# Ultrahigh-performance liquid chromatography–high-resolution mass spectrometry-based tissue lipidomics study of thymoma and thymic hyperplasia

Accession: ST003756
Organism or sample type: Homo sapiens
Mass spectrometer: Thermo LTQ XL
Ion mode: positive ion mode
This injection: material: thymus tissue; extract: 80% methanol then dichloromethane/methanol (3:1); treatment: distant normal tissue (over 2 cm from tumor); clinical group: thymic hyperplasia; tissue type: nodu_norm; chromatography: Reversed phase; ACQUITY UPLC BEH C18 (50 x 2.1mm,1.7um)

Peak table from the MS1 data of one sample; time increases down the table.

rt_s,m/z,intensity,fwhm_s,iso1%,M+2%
375,764.522,1.3e4,10,60,-
375,748.525,6.1e3,22,55,-
375,558.484,5.8e3,10,49,-
375,703.623,3.4e3,14,-,-
376,198.133,1.0e4,8,-,-
376,581.560,5.5e3,11,-,-
377,966.351,3.5e3,5,-,-
378,767.694,7.3e3,6,-,-
379,102.126,8.2e3,9,-,-
380,200.009,6.0e3,5,-,-
380,300.202,3.7e3,52,-,-
381,424.451,5.0e4,9,18,-
381,782.628,5.2e3,10,-,-
381,790.536,4.9e3,11,51,-
381,518.564,4.1e3,36,-,-
381,338.335,3.8e3,12,-,-
381,168.016,3.4e3,23,-,-
382,729.590,2.3e4,10,38,-
382,722.510,1.4e4,11,43,-
383,198.140,8.3e3,5,-,-
383,384.328,7.0e3,51,-,-
383,783.553,6.2e3,13,-,-
384,804.549,9.4e3,12,45,-
384,200.008,7.2e3,16,-,-
384,195.645,3.9e3,9,-,-
384,158.081,3.8e3,50,-,-
384,197.128,3.6e3,57,-,-
385,338.331,1.3e4,13,-,-
386,198.135,9.3e3,3,-,-
386,333.335,3.5e3,24,-,-
387,122.125,1.1e4,32,-,-
387,492.551,3.7e3,12,-,-
387,265.144,3.7e3,230,-,-
387,416.392,3.4e3,13,-,-
387,151.123,3.3e3,19,-,-
388,455.420,4.8e3,32,-,-
388,410.761,4.6e3,13,-,-
388,385.340,3.7e3,9,-,-
389,384.337,1.3e4,22,33,-
389,139.050,4.7e3,128,-,-
